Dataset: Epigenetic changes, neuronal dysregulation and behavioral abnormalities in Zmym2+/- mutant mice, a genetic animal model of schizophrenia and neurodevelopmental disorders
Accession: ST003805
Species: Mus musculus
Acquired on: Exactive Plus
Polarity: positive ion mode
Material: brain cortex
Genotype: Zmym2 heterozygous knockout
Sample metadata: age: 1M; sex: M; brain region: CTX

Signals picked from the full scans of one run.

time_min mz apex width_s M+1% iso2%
4.02 286.274 5.4e5 5 21 -
4.03 221.154 5.7e5 3 16 -
4.03 330.264 8.6e4 17 - -
4.03 325.237 7.9e4 20 - -
4.03 399.272 3.5e5 3 24 -
4.03 265.216 2.1e5 3 19 -
4.03 407.183 2.0e5 3 27 -
4.03 384.395 1.9e5 7 30 -
4.03 402.228 1.6e5 3 - -
4.03 236.059 9.0e4 39 - -
4.03 327.253 3.0e5 4 20 -
4.03 362.290 7.8e4 3 - -
4.04 367.246 6.3e5 4 22 -
4.04 314.305 1.1e5 5 - -
4.04 365.230 1.0e5 6 - -
4.04 238.144 4.4e5 3 19 -
4.04 249.184 3.2e5 4 18 -
4.04 512.245 1.6e5 3 31 -
4.04 594.161 1.4e5 3 38 -
4.04 271.227 1.3e5 4 22 -
4.04 289.178 1.3e5 4 - -
4.04 294.206 8.7e4 3 - -
4.04 315.136 8.4e4 2 - -
4.05 331.188 6.8e5 3 17 -
4.05 291.196 4.7e5 3 24 -
4.05 346.332 4.2e5 3 19 -
4.05 313.237 1.9e5 7 - -
4.05 283.226 1.6e5 13 17 -
4.05 308.222 1.5e5 2 30 -
4.05 309.243 1.3e5 7 24 -
4.05 279.194 1.3e5 13 - -
4.05 340.248 9.6e4 3 - -
4.05 414.301 7.6e4 3 - -
4.06 432.311 9.9e4 3 - -
4.06 440.278 1.2e5 3 38 -
4.07 341.094 1.9e5 2 18 -
4.07 305.220 1.1e5 6 24 -
4.07 286.238 1.6e5 3 - -
4.07 239.201 1.2e5 20 - -
4.07 674.505 9.2e4 4 - -
4.07 313.144 2.6e5 3 - -
4.07 335.125 8.4e4 3 - -
4.08 346.135 3.9e5 3 23 13
4.08 269.211 2.2e5 25 15 -
4.08 242.284 1.2e5 3 - -
4.08 353.049 8.0e4 2 - -
4.08 224.063 2.4e5 3 9 10
4.08 332.120 1.9e5 3 20 15
4.08 298.082 1.7e5 2 - -
4.08 355.368 1.6e5 6 25 -
4.08 281.051 1.5e5 3 - -
4.08 299.079 1.4e5 3 - -
4.08 315.093 1.0e5 3 - -
4.08 339.373 8.3e4 6 - -
4.08 299.062 8.1e4 3 - -
4.09 320.256 4.2e5 3 18 -
4.09 288.253 3.8e5 3 17 -
4.09 306.204 9.5e4 6 - -
4.10 310.236 4.8e5 3 15 -
4.10 298.274 2.9e5 3 23 -
4.10 263.201 1.7e5 3 26 -
4.10 271.190 4.8e5 6 17 -
4.10 228.269 2.1e5 3 - -
4.10 280.264 1.5e5 4 22 -
4.11 284.222 3.5e5 6 22 -
4.11 243.138 1.3e5 3 19 -
4.12 344.316 7.3e5 3 22 3
4.12 396.104 2.1e5 3 13 -
4.12 317.115 1.2e5 3 - -
4.12 253.144 1.0e5 4 - -
4.12 310.201 5.5e5 3 16 -
4.12 311.126 5.3e5 3 13 7
4.12 253.180 1.9e5 6 - -
4.12 372.348 1.2e5 3 26 -
4.12 257.211 9.5e4 3 - -
4.12 481.082 8.2e4 3 - -
4.12 358.296 8.1e4 10 - -
4.13 293.174 1.5e5 9 - -
4.13 514.224 1.5e5 3 - -
4.13 380.277 1.1e5 4 27 -
4.13 390.087 7.6e4 3 - -
4.13 298.347 3.2e5 3 21 -
4.13 374.327 1.4e5 2 20 -
4.13 241.264 1.4e5 3 16 -
4.14 315.196 2.1e5 3 16 -
4.14 244.227 2.0e5 3 16 -
4.14 266.209 7.9e4 3 - -
4.15 249.185 4.4e5 10 18 -
4.15 259.191 2.2e5 3 16 13
4.15 369.262 1.6e5 4 22 -
4.15 251.201 2.0e5 3 23 -
4.16 269.248 7.3e5 4 20 -
4.16 318.300 2.5e5 3 22 -
4.16 351.251 1.6e5 3 16 -
4.16 414.321 1.1e5 7 - -
4.16 352.321 9.7e4 4 28 -
4.16 296.258 8.0e4 6 - -
4.16 226.217 2.3e5 4 15 -
4.16 222.182 1.1e5 2 - -
4.16 315.156 8.8e4 8 - -
4.16 236.084 8.7e4 25 - -
4.17 508.385 4.1e5 3 32 -
4.17 525.412 1.8e5 3 - -
4.17 552.411 1.3e5 3 38 -
4.17 442.314 8.2e4 2 - -
4.18 253.216 2.9e5 6 - -
4.18 271.227 2.7e5 4 20 -
4.18 569.438 1.2e5 2 39 -
4.18 398.288 1.2e5 3 - -
4.18 235.205 1.0e5 15 - -
4.18 293.209 4.6e5 4 16 -
4.18 360.347 1.9e5 3 24 -
4.18 481.385 1.4e5 3 31 -
4.19 267.172 4.3e5 3 12 -
4.19 225.221 1.4e5 3 - -
4.20 316.195 2.7e5 3 18 -
4.20 343.132 2.1e5 3 20 -
4.20 321.149 2.0e5 3 18 -
4.20 329.316 1.4e5 3 - -
4.20 355.109 1.2e5 3 - -
4.20 428.110 8.7e4 3 - -
4.20 324.251 7.5e5 3 19 -
4.20 273.185 3.2e5 3 18 -
4.20 339.252 1.2e5 4 - -
4.21 383.204 1.9e5 3 23 -
4.21 280.264 1.5e5 5 23 -
4.21 361.222 2.1e5 3 24 -
4.21 372.347 1.2e5 3 27 -
4.23 317.158 9.7e4 4 - -
4.23 360.275 9.5e4 3 - -
4.23 308.280 1.3e5 4 - -
4.23 404.301 1.3e5 3 37 -
4.23 298.274 1.0e5 8 - -
4.23 448.327 9.0e4 3 35 -
4.24 307.188 5.2e5 7 17 -
4.24 371.241 3.0e5 3 23 -
4.24 584.324 7.5e4 3 28 -
4.24 366.285 1.3e5 3 - -
4.24 436.130 8.0e4 6 - -
4.24 329.170 1.8e5 7 20 -
4.24 414.148 9.6e4 6 - -
4.25 267.196 5.7e5 7 18 -
4.25 318.301 1.4e5 3 18 -
4.25 302.233 1.1e5 7 - -
4.26 340.216 9.5e4 3 - -
4.27 295.188 1.7e5 3 17 -
4.27 273.206 7.6e5 3 16 -
4.27 275.222 1.8e5 3 17 -
4.28 257.211 3.6e5 3 16 -
4.28 275.237 3.6e5 3 22 -
4.28 311.258 1.9e5 4 - -
4.28 510.287 1.9e5 3 33 -
4.28 457.304 1.7e5 3 28 -
4.28 316.285 1.6e5 4 18 -
4.28 284.295 1.3e5 4 20 -
4.28 358.332 1.0e5 5 27 -
4.28 236.084 8.1e4 8 - -
4.28 252.159 1.5e5 3 - -
4.29 237.148 1.4e5 3 19 -
4.29 502.317 2.5e5 3 26 -
4.29 315.193 1.2e5 3 - -
4.30 255.280 5.4e5 3 18 -
4.30 485.290 1.7e5 3 38 -
4.30 377.267 1.5e5 5 25 -
4.30 535.355 1.3e5 3 34 -
4.30 315.173 1.2e5 6 - -
4.30 293.175 3.9e5 3 19 -
4.30 315.157 2.3e5 3 18 -
4.31 367.246 1.8e5 3 23 -
4.32 247.227 2.8e5 3 19 -
4.32 403.210 2.1e5 6 - -
4.32 314.305 1.8e5 4 22 -
4.32 279.280 1.4e5 3 23 -
4.32 292.285 9.6e4 3 - -
4.32 308.279 1.9e5 3 - -
4.32 275.258 1.0e5 3 - -
4.32 291.253 3.2e5 3 19 -
4.32 416.337 8.7e4 4 31 -
4.32 355.215 7.6e4 3 - -
4.32 321.241 7.5e4 10 - -
4.33 237.221 1.4e5 7 - -
4.33 352.306 1.1e5 4 - -
4.34 396.332 1.4e5 3 22 -
4.34 528.411 1.3e5 3 32 -
4.34 258.243 1.0e5 5 - -
4.34 329.211 9.1e4 5 - -
4.34 354.337 2.5e5 8 - -
4.34 372.347 1.9e5 3 26 18
4.34 312.253 1.5e5 3 - -
4.34 440.359 1.5e5 3 29 -
4.34 427.304 1.4e5 4 - -
4.34 484.385 1.4e5 3 36 -
4.34 572.437 1.4e5 3 26 -
4.34 616.463 9.9e4 4 36 -
4.35 301.217 8.5e4 3 - -
4.35 393.309 7.0e5 3 - -
4.35 416.268 2.6e5 3 25 -
4.35 319.285 1.4e5 3 - -
4.35 356.279 1.3e5 6 - -
4.36 336.311 2.3e5 3 22 -
4.36 352.319 2.2e5 3 29 -
4.36 331.319 1.9e5 3 - -
4.36 400.168 8.3e4 3 - -
4.36 355.284 4.4e5 7 23 -
4.36 373.295 1.8e5 5 - -
4.36 307.224 1.7e5 3 - -
4.36 391.107 1.1e5 3 - -
4.36 404.338 1.7e5 6 25 -
4.36 394.312 1.7e5 3 - -
4.37 299.258 3.0e5 4 27 -
4.37 341.269 1.8e5 5 31 -
4.37 363.252 1.5e5 6 - -
4.37 268.264 1.3e5 4 22 -
4.37 267.232 1.3e5 5 - -
4.37 239.237 1.0e5 5 - -
4.37 443.205 9.5e4 3 - -
4.37 309.204 3.0e5 3 22 -
4.37 323.258 1.2e5 6 - -
4.38 287.222 6.2e5 3 20 -
4.38 335.165 5.5e5 3 18 -
4.38 342.337 3.3e5 3 26 -
4.38 318.264 3.3e5 3 - -
4.38 442.125 2.0e5 3 22 -
4.38 245.132 9.2e4 95 - -
4.38 527.102 8.5e4 2 - -
4.38 487.232 8.5e4 2 - -
4.38 357.147 4.8e5 3 23 -
4.38 460.294 4.5e5 3 15 -
4.40 380.337 2.3e5 3 - -
4.40 337.274 1.4e5 10 - -
4.40 390.322 2.2e5 6 30 24
4.40 363.311 9.5e4 3 - -
4.40 520.422 8.7e4 5 33 -
4.40 432.369 7.8e4 5 - -
4.40 361.222 7.1e5 3 23 -
4.40 461.286 5.8e5 3 34 -
4.40 504.321 4.0e5 3 23 -
4.40 273.097 3.2e5 3 11 -
4.40 398.327 1.4e5 7 30 -
4.40 262.217 1.3e5 5 - -
4.40 476.395 1.2e5 5 - -
4.40 827.440 1.1e5 3 56 -
4.41 441.189 4.2e5 3 23 -
4.41 424.364 3.1e5 3 27 -
4.41 259.154 1.3e5 3 22 -
4.41 279.232 1.2e5 9 - -
4.41 664.464 1.0e5 7 39 -
4.41 269.138 1.0e5 3 - -
4.41 488.359 2.3e5 7 - -
4.41 400.306 1.6e5 7 - -
4.42 590.427 2.7e5 4 42 -
4.42 444.332 2.1e5 7 30 -
4.42 634.453 2.1e5 3 39 -
4.42 532.385 2.0e5 7 32 -
4.42 576.411 1.8e5 7 44 -
4.42 458.348 1.5e5 5 33 -
4.42 431.241 7.6e4 7 - -
4.42 468.390 3.4e5 3 27 -
4.42 502.374 2.7e5 4 31 -
4.42 468.309 2.1e5 3 22 -
4.42 548.347 2.1e5 3 31 -
4.42 363.220 2.0e5 3 24 -
4.42 620.437 1.5e5 6 53 -
4.42 678.479 1.2e5 4 50 -
4.43 297.083 5.1e5 3 - -
4.43 396.242 2.1e5 3 - -
4.43 386.327 1.5e5 11 22 -
4.43 377.233 1.4e5 10 - -
4.43 688.536 9.6e4 2 49 -
4.43 281.051 9.5e4 3 - -
4.43 298.082 8.7e4 3 - -
4.43 546.401 2.7e5 4 42 -
4.43 512.417 1.8e5 3 - -
4.43 303.232 1.3e5 4 21 -
4.44 394.330 8.8e4 3 27 -
4.44 394.259 1.6e5 5 27 -
4.44 399.215 1.3e5 7 25 -
4.44 592.373 1.2e5 3 - -
4.45 326.378 2.7e5 3 25 -
4.45 556.443 1.4e5 3 29 -
4.45 314.269 1.1e5 4 - -
4.45 558.307 1.0e5 7 - -
4.45 302.269 1.9e5 9 21 -
4.45 323.220 8.3e4 5 - -
4.45 256.300 7.9e4 3 - -
4.46 360.363 8.5e4 3 35 -
4.47 514.281 4.0e5 3 32 -
4.47 316.285 1.9e5 5 - -
4.47 338.267 1.7e5 3 23 -
4.47 401.230 1.2e5 6 - -
4.47 311.220 1.0e5 5 - -
4.47 455.384 9.1e4 3 37 -
4.48 242.284 1.3e5 3 - -
4.48 519.236 8.6e4 4 33 -
4.48 324.251 1.8e5 6 - -
4.49 321.204 1.9e5 9 - -
4.49 325.274 1.8e5 6 - -
4.49 381.300 1.1e5 9 - -
4.49 299.222 6.7e5 9 20 -
4.49 442.353 2.1e5 8 - -
4.50 402.358 4.7e5 3 25 -
4.50 399.311 8.2e4 8 - -
4.50 424.136 7.7e4 3 - -
4.50 339.158 1.9e5 3 16 -
4.50 383.141 1.1e5 3 34 -
4.50 269.295 1.0e5 3 24 -
4.51 357.300 1.0e5 4 - -
4.51 603.294 8.5e4 3 32 -
4.51 361.274 1.4e5 3 29 -
4.51 281.211 1.2e5 10 - -
4.51 621.304 1.1e5 3 37 -
4.51 472.327 7.8e4 4 27 -
4.52 223.064 6.0e5 3 - -
4.52 420.154 2.9e5 3 32 20
4.52 299.062 9.3e4 3 - -
4.52 224.063 8.7e4 3 - -
4.52 371.102 4.2e5 3 30 17
4.52 285.243 3.6e5 5 19 -
4.52 411.094 2.1e5 3 36 22
4.52 307.225 1.1e5 5 - -
4.53 281.051 2.0e5 3 - -
4.53 298.082 1.9e5 3 - -
4.53 299.079 1.5e5 3 - -
4.53 329.172 1.1e5 4 - -
4.53 342.301 2.6e5 4 19 -
4.53 307.191 2.2e5 7 22 -
4.53 592.266 9.4e4 3 38 -
4.53 307.263 9.1e4 4 - -
4.54 272.259 6.5e5 5 20 -
4.55 261.243 1.4e5 3 - -
4.55 472.343 7.6e4 3 47 -
4.56 305.269 1.7e5 3 - -
4.56 322.295 1.3e5 4 - -
4.56 410.348 1.1e5 3 31 -
4.56 542.427 9.2e4 3 - -
4.57 366.322 1.2e5 3 22 -
4.57 454.374 1.2e5 3 - -
4.57 360.311 3.4e5 3 22 -
4.57 498.400 1.2e5 3 29 -
4.57 473.288 9.7e4 11 - -
4.57 236.084 8.3e4 12 - -
4.57 254.248 9.6e4 3 - -
4.58 448.364 7.1e5 3 25 -
4.58 494.325 4.2e5 5 29 -
4.58 448.342 4.1e5 3 25 -
4.58 294.241 3.7e5 5 - -
4.58 492.390 3.5e5 3 31 -
4.58 341.269 1.1e5 4 - -
4.58 475.209 3.7e5 3 28 -
4.58 252.046 3.2e5 98 - -
4.58 253.252 1.4e5 5 - -
4.58 536.416 1.4e5 3 36 -
4.58 484.270 1.0e5 3 33 -
4.58 250.214 7.9e4 5 - -
4.59 470.254 5.0e5 3 33 8
4.59 466.374 1.2e5 5 29 -
4.59 422.348 1.1e5 4 - -
4.59 263.237 1.1e5 6 - -
4.59 491.183 8.5e4 3 35 -
4.59 299.258 5.8e5 4 22 -
4.59 321.240 5.6e5 5 21 -
4.59 355.284 2.2e5 5 - -
4.59 236.059 8.9e4 15 - -
4.60 360.363 3.4e5 3 29 -
4.60 524.362 1.4e5 3 68 -
4.60 502.350 1.4e5 1 - -
4.60 394.329 1.0e5 3 - -
4.60 377.267 9.3e4 5 - -
4.60 502.850 1.6e5 3 - -
4.61 340.285 4.7e5 4 27 -
4.61 480.335 3.5e5 4 58 -
4.61 281.248 3.2e5 5 24 -
4.61 436.309 5.9e5 4 - -
4.61 228.232 5.5e5 6 20 -
4.61 349.181 3.9e5 3 24 -
4.61 855.587 2.8e5 3 - -
4.61 899.614 1.3e5 4 - -
4.61 942.636 9.7e4 4 51 -
4.61 238.078 7.8e4 13 - -
4.61 319.263 7.7e4 5 - -
4.61 405.783 8.5e4 3 - -
4.61 474.310 7.9e4 4 - -
4.62 375.250 5.7e5 3 25 -
4.62 371.163 3.7e5 3 20 -
4.62 854.584 5.5e5 4 - -
4.62 436.811 3.9e5 3 - -
4.62 411.322 3.5e5 3 26 -
4.62 455.349 1.5e5 3 - -
4.62 456.141 1.5e5 3 - -
4.62 354.337 1.2e5 4 - -
4.62 437.312 9.7e4 3 - -
4.63 353.269 7.3e5 4 23 -
4.63 428.337 6.7e5 3 29 -
4.63 419.277 6.3e5 3 25 -
4.63 472.364 4.7e5 3 30 -
4.63 330.300 4.5e5 7 - -
4.63 463.303 4.3e5 3 31 -
4.63 898.610 3.0e5 3 - -
4.63 507.330 2.9e5 3 31 -
4.63 551.356 1.5e5 3 - -
